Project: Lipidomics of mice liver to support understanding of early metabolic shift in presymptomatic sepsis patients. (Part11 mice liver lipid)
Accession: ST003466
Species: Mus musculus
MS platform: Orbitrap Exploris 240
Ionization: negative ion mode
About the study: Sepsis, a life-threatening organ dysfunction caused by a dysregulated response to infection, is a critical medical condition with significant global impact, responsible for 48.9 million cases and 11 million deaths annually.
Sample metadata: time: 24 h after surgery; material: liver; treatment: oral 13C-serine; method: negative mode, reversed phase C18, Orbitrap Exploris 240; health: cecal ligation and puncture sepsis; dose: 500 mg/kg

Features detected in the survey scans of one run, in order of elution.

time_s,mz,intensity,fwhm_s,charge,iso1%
82,493.133,7.6e4,4,-,-
84,568.247,1.4e5,3,-,-
84,520.266,3.3e5,4,1,23
84,593.097,2.3e5,3,1,38
84,497.093,1.8e5,3,1,45
84,1013.127,1.5e5,3,1,93
84,594.014,1.4e5,3,1,35
84,620.094,1.2e5,3,-,-
84,703.348,1.1e5,3,-,-
84,635.001,1.0e5,3,-,-
84,669.114,9.8e4,3,-,-
84,718.209,9.5e4,3,-,-
84,641.377,8.5e4,4,-,-
84,572.384,8.2e4,3,-,-
84,588.253,6.1e4,4,-,-
85,645.992,3.3e5,3,1,44
85,994.203,2.8e5,3,1,74
85,645.072,2.8e5,4,1,44
85,993.203,2.8e5,3,-,-
85,976.149,2.5e5,3,1,85
85,549.090,2.1e5,4,1,49
85,608.987,1.7e5,5,-,-
85,201.071,1.5e5,3,-,-
85,650.223,1.5e5,4,1,33
85,619.016,1.4e5,4,1,58
85,609.987,1.4e5,3,-,-
85,590.066,1.4e5,3,-,-
85,1012.129,1.4e5,3,-,-
85,203.074,1.3e5,3,-,-
85,373.045,1.3e5,3,-,-
85,623.954,1.2e5,3,-,-
85,656.020,1.2e5,4,-,-
85,610.983,1.1e5,3,-,-
85,634.334,1.1e5,4,-,-
85,696.303,9.8e4,4,-,-
85,666.189,9.7e4,3,-,-
85,240.059,9.4e4,4,-,-
85,241.057,8.9e4,3,-,-
85,225.025,6.7e4,3,-,-
85,583.985,6.6e4,5,-,-
85,544.038,6.5e4,3,-,-
85,616.095,6.4e4,3,-,-
85,787.318,6.1e4,3,-,-
85,362.934,6.0e4,30,-,-
85,550.245,5.6e4,4,-,-
86,621.957,1.2e5,3,-,-
86,733.046,7.4e4,3,-,-
86,768.791,5.6e4,31,-,-
86,599.320,2.8e5,4,1,25
86,576.804,5.9e4,34,-,-
88,654.808,5.9e4,33,-,-
88,485.338,2.2e5,4,1,22
88,678.978,1.8e5,3,1,21
89,608.252,1.2e5,4,1,32
89,546.282,1.0e5,4,1,29
89,676.239,6.0e4,4,1,27
90,426.103,2.2e5,3,1,24
90,462.080,1.2e5,3,1,24
90,417.207,1.1e5,3,-,-
90,563.033,2.0e5,4,1,44
90,592.362,6.2e4,5,1,30
95,554.346,1.4e5,5,1,29
95,234.761,6.4e4,30,-,-
97,209.834,5.8e4,41,-,-
99,205.840,1.6e5,34,-,-
99,219.175,1.5e5,5,1,19
100,683.057,7.6e4,3,1,56
101,466.294,1.0e5,3,1,22
105,207.837,1.6e5,35,-,-
105,257.819,9.7e4,36,-,-
106,255.822,1.0e5,68,-,-
108,491.998,9.5e4,3,-,-
108,481.969,6.7e4,3,-,-
108,483.966,5.6e4,3,-,-
108,445.078,1.3e5,3,1,39
108,502.027,5.8e4,3,-,-
109,563.069,7.1e4,4,1,54
111,232.764,8.8e4,29,-,-
111,223.839,5.6e4,70,-,-
114,834.293,1.5e5,5,1,35
114,215.868,1.2e5,42,-,-
114,626.320,9.9e4,5,1,35
114,203.074,7.0e4,5,-,-
114,752.319,6.9e4,3,-,-
114,366.911,6.8e4,6,-,-
114,229.920,6.3e4,32,-,-
114,346.018,3.3e5,7,1,9
114,766.307,3.1e5,5,1,36
114,508.340,2.3e5,4,1,31
114,558.333,2.2e5,5,1,38
114,620.323,1.8e5,5,1,34
114,203.087,1.7e5,6,-,-
114,828.277,1.3e5,5,1,37
114,684.330,1.3e5,4,1,43
114,896.265,1.1e5,5,1,36
114,652.322,1.0e5,3,-,-
114,208.977,9.5e4,7,-,-
114,585.352,9.3e4,5,-,-
114,274.960,8.8e4,6,-,-
114,246.965,8.7e4,6,-,-
114,1091.725,8.5e4,3,-,-
114,704.276,8.3e4,4,1,30
114,261.892,8.0e4,42,-,-
114,682.342,7.8e4,3,1,57
114,772.262,7.8e4,5,-,-
114,688.290,7.4e4,5,-,-
114,756.278,7.3e4,5,-,-
114,964.250,7.3e4,3,-,-
114,713.286,7.2e4,3,-,-
114,782.278,7.1e4,4,-,-
114,720.310,6.8e4,3,-,-
114,222.985,6.7e4,16,-,-
114,324.943,6.0e4,7,-,-
115,704.336,1.5e5,5,1,48
115,465.247,1.1e5,4,1,23
115,502.137,8.7e4,9,-,-
116,221.842,2.3e5,81,-,-
116,504.135,7.2e4,16,-,-
116,303.939,5.7e4,39,-,-
118,577.085,1.5e5,6,-,-
119,664.083,2.0e5,3,-,-
119,594.377,1.4e5,5,-,-
119,683.005,3.2e5,3,1,55
119,697.974,2.7e5,4,1,65
119,695.977,1.9e5,3,1,55
119,638.834,1.4e5,86,-,-
119,297.047,1.4e5,4,-,-
119,658.003,1.3e5,3,-,-
119,746.241,1.2e5,3,-,-
119,665.156,1.0e5,5,-,-
119,807.065,1.0e5,4,-,-
119,693.135,8.3e4,3,-,-
119,227.494,5.8e4,7,-,-
120,623.109,3.0e5,4,1,50
120,678.255,3.0e5,5,-,-
120,667.115,2.9e5,3,1,39
120,240.059,2.8e5,3,-,-
120,1160.165,2.7e5,3,1,115
120,201.071,2.4e5,3,1,22
120,241.057,2.4e5,4,-,-
120,203.074,2.3e5,4,-,-
120,596.278,2.0e5,3,1,36
120,224.028,1.9e5,3,-,-
120,730.039,1.5e5,4,-,-
120,616.284,1.4e5,5,-,-
120,693.034,1.4e5,4,1,65
120,668.033,1.3e5,4,-,-
120,694.221,1.2e5,3,-,-
120,743.133,1.1e5,5,-,-
120,709.020,1.1e5,4,-,-
120,665.062,1.0e5,3,-,-
120,561.131,1.0e5,3,-,-
120,669.034,9.4e4,3,-,-
120,308.935,8.1e4,33,-,-
120,326.187,6.7e4,5,-,-
121,933.337,2.5e5,3,1,74
121,582.141,2.3e5,3,1,48
121,225.025,1.8e5,3,-,-
121,538.268,1.4e5,4,-,-
121,707.018,1.1e5,4,-,-
121,575.107,1.0e5,3,-,-
121,744.134,9.1e4,3,-,-
121,578.276,8.6e4,5,-,-
121,706.016,7.7e4,4,-,-
121,539.190,2.1e5,3,-,-
121,489.207,1.5e5,3,-,-
121,456.160,1.5e5,3,-,-
121,457.191,1.3e5,3,-,-
121,490.071,1.3e5,3,-,-
121,427.158,1.1e5,2,-,-
121,461.212,8.6e4,3,-,-
121,446.132,6.1e4,3,-,-
121,525.178,5.9e4,3,-,-
122,417.244,1.2e5,4,-,-
122,889.369,1.1e5,3,-,-
122,488.074,1.0e5,3,-,-
123,445.239,2.5e5,3,1,29
123,490.111,1.1e5,3,-,-
123,464.163,9.8e4,3,-,-
123,495.221,6.7e4,3,-,-
124,234.761,6.7e4,6,-,-
124,502.137,6.3e4,6,-,-
125,506.325,9.1e4,4,1,27
125,230.766,5.9e4,12,-,-
126,577.085,6.4e4,5,1,38
127,494.105,2.0e5,9,-,-
127,515.114,9.5e4,3,-,-
128,457.135,2.2e5,7,-,-
128,517.240,2.2e5,7,-,-
128,477.141,1.7e5,7,-,-
128,452.139,1.0e5,6,1,32
128,513.117,9.7e4,7,-,-
128,537.268,7.7e4,7,-,-
129,576.803,9.7e4,9,-,-
129,248.849,7.5e4,10,-,-
129,595.101,6.3e4,4,-,-
129,429.195,2.8e5,3,1,33
129,803.397,2.2e5,4,1,54
129,297.153,2.0e5,5,-,-
129,683.504,2.0e5,3,1,39
129,731.507,1.8e5,5,1,49
129,801.399,1.8e5,3,1,74
129,429.266,1.7e5,5,1,26
129,604.150,1.5e5,5,-,-
129,277.184,1.5e5,5,-,-
129,459.291,1.4e5,5,1,14
129,291.200,1.4e5,4,-,-
129,378.857,1.3e5,7,-,-
129,672.137,1.3e5,3,-,-
129,632.817,1.2e5,10,-,-
129,265.148,1.2e5,5,-,-
129,542.179,1.1e5,5,1,34
129,320.886,8.6e4,45,-,-
129,305.216,7.6e4,4,-,-
129,371.066,7.4e4,5,1,33
129,293.179,7.0e4,4,-,-
129,514.832,6.9e4,4,-,-
129,280.941,6.5e4,14,-,-
129,734.108,6.2e4,4,-,-
129,491.359,6.1e4,5,-,-
129,319.889,6.0e4,42,-,-
130,513.226,2.6e5,5,1,28
130,474.192,2.1e5,5,1,30
130,339.200,2.1e5,5,1,21
130,575.196,1.5e5,4,1,35
130,584.284,1.3e5,4,1,32
130,643.183,1.1e5,4,-,-
130,486.193,1.1e5,5,1,50
130,343.995,1.0e5,6,-,-
130,507.121,9.5e4,5,1,44
130,508.816,7.7e4,8,-,-
130,491.155,7.6e4,4,-,-
130,503.155,6.3e4,5,-,-
130,644.788,6.2e4,6,-,-
130,248.960,5.8e4,11,-,-
130,428.270,5.7e4,4,-,-
130,461.251,5.7e4,6,-,-
130,309.174,5.5e4,4,-,-
131,458.128,1.8e5,7,1,24
131,412.192,9.3e4,5,1,32
131,755.507,8.3e4,5,1,47
131,212.929,6.7e4,9,-,-
131,328.881,6.6e4,36,-,-
131,588.820,6.4e4,10,-,-
131,493.111,1.3e5,8,-,-
132,489.246,1.9e5,7,1,25
132,521.083,1.2e5,3,1,40
132,495.108,5.9e4,7,-,-
132,441.095,5.8e4,3,-,-
133,465.207,2.5e5,4,1,28
133,515.190,2.4e5,3,1,32
133,432.161,2.2e5,3,1,33
133,403.158,1.3e5,3,-,-
133,252.997,1.1e5,42,-,-
133,433.191,1.0e5,4,-,-
133,557.059,8.2e4,3,-,-
133,635.075,7.7e4,3,1,57
133,404.164,7.6e4,3,-,-
133,437.212,7.6e4,3,-,-
133,563.149,6.7e4,3,1,37
133,557.236,6.2e4,3,-,-
133,631.136,6.0e4,3,-,-
133,761.094,6.0e4,3,-,-
133,439.096,5.7e4,4,-,-
133,464.074,1.4e5,4,1,32
133,422.132,1.2e5,3,-,-
133,474.103,8.7e4,3,-,-
133,638.052,7.2e4,3,1,56
133,476.100,6.6e4,3,-,-
134,637.050,1.1e5,4,-,-
134,502.138,8.0e4,50,-,-
135,671.099,1.1e5,4,1,58
135,313.238,1.0e5,3,1,16
136,787.066,8.6e4,4,1,67
137,313.054,5.9e4,48,-,-
138,341.049,3.2e5,48,-,-
138,582.377,7.3e4,6,1,52
140,589.975,3.1e5,3,1,47
140,627.067,2.1e5,4,-,-
140,608.987,1.5e5,5,1,33
140,645.072,1.4e5,3,1,47
140,590.062,1.1e5,3,-,-
140,619.015,1.0e5,3,-,-
140,544.039,8.8e4,4,-,-
140,621.092,7.2e4,4,-,-
140,583.985,7.0e4,3,-,-
140,594.014,6.9e4,4,-,-
140,768.791,6.0e4,40,-,-
141,203.087,2.7e5,4,-,-
141,606.038,2.6e5,5,1,61
141,524.111,1.7e5,5,-,-
141,591.136,1.7e5,3,1,55
141,600.005,1.7e5,4,-,-
141,628.068,1.7e5,3,1,40
141,465.111,1.5e5,4,-,-
141,533.117,1.2e5,5,-,-
141,296.882,9.8e4,12,-,-
141,430.860,7.9e4,17,-,-
141,593.097,7.6e4,4,-,-
141,551.011,7.2e4,3,-,-
141,227.494,6.9e4,4,-,-
141,258.952,6.3e4,14,-,-
141,548.852,6.2e4,7,-,-
141,464.314,5.8e4,3,-,-
141,812.320,3.0e5,2,1,46
141,294.885,1.8e5,149,-,-
141,501.087,1.8e5,5,-,-
141,201.071,1.2e5,5,-,-
141,203.074,1.1e5,5,-,-
141,525.112,1.0e5,3,-,-
141,645.991,1.0e5,4,1,52
141,460.875,6.4e4,42,-,-
141,635.000,5.9e4,3,-,-
142,305.917,1.0e5,8,-,-
142,446.846,9.8e4,5,-,-
142,421.138,9.1e4,3,-,-
142,675.123,6.8e4,3,-,-
142,526.109,6.5e4,3,-,-
142,413.212,6.4e4,3,-,-
142,607.136,5.9e4,3,-,-
143,440.074,3.0e5,4,1,22
143,408.161,2.6e5,4,1,25
143,491.190,2.5e5,4,1,21
143,379.158,2.0e5,4,-,-
143,398.132,1.6e5,3,1,27
143,441.207,1.2e5,3,-,-
143,444.068,7.9e4,3,-,-
143,279.233,6.1e4,4,-,-
143,452.100,6.0e4,3,-,-
143,450.103,9.3e4,3,-,-
143,212.911,6.2e4,41,-,-
144,595.096,8.3e4,3,1,40
144,671.100,6.8e4,4,1,57
145,651.103,2.5e5,4,1,49
150,230.766,5.8e4,30,-,-
151,419.180,9.8e4,4,1,26
156,607.059,6.1e4,4,1,58
157,207.837,1.9e5,41,-,-
157,229.921,6.1e4,55,-,-
161,217.866,8.2e4,31,-,-
161,568.158,6.0e4,4,-,-
161,205.840,2.0e5,31,-,-
164,261.892,6.7e4,40,-,-
165,254.957,1.2e5,43,-,-
166,209.834,6.5e4,30,-,-
167,419.180,8.7e4,4,1,41
167,221.842,2.5e5,42,-,-
167,255.822,1.2e5,41,-,-
167,215.868,1.2e5,32,-,-
167,651.103,7.6e4,5,1,52
167,596.393,6.0e4,5,1,28
168,204.974,1.5e5,46,-,-
169,257.819,1.2e5,40,-,-
173,232.764,1.1e5,45,-,-
173,356.923,7.4e4,74,-,-
174,201.071,1.8e5,5,-,-
174,804.059,9.6e4,5,-,-
174,715.094,9.0e4,4,-,-
174,881.083,8.5e4,6,-,-
174,592.838,8.2e4,7,-,-
174,780.032,7.9e4,6,-,-
174,390.873,7.9e4,13,-,-
174,410.898,7.8e4,9,-,-
175,769.995,3.2e5,5,1,61
175,794.031,2.7e5,5,1,75
175,1308.201,2.3e5,3,1,112
175,649.125,2.3e5,3,-,-
175,741.135,2.2e5,5,1,49
175,739.101,1.9e5,5,-,-
175,1272.226,1.9e5,3,1,124
175,203.074,1.8e5,4,-,-
175,740.098,1.5e5,5,1,40
175,732.022,1.4e5,5,-,-
175,733.023,1.2e5,5,-,-
175,767.052,1.2e5,4,1,61
175,742.052,1.1e5,5,-,-
175,681.156,1.0e5,5,-,-
175,586.820,1.0e5,4,-,-
175,768.132,9.4e4,5,-,-
175,240.059,8.4e4,5,-,-
175,781.035,8.3e4,4,-,-
175,227.495,7.9e4,7,-,-
175,234.761,7.8e4,37,-,-
175,817.152,7.6e4,5,-,-
175,320.849,5.6e4,6,-,-
175,223.028,2.9e5,5,-,-
175,297.047,2.8e5,5,-,-
175,738.102,2.2e5,5,-,-
175,387.097,2.2e5,3,-,-
175,783.039,1.1e5,4,-,-
175,654.808,8.5e4,7,-,-
175,682.156,7.7e4,5,-,-
175,514.832,7.4e4,7,-,-
175,492.831,7.4e4,8,-,-
175,312.858,6.9e4,7,-,-
175,520.832,6.2e4,19,-,-
176,362.873,6.6e4,88,-,-
177,743.053,7.5e4,4,-,-
178,494.106,6.2e4,11,-,-
179,518.143,1.6e5,5,1,27
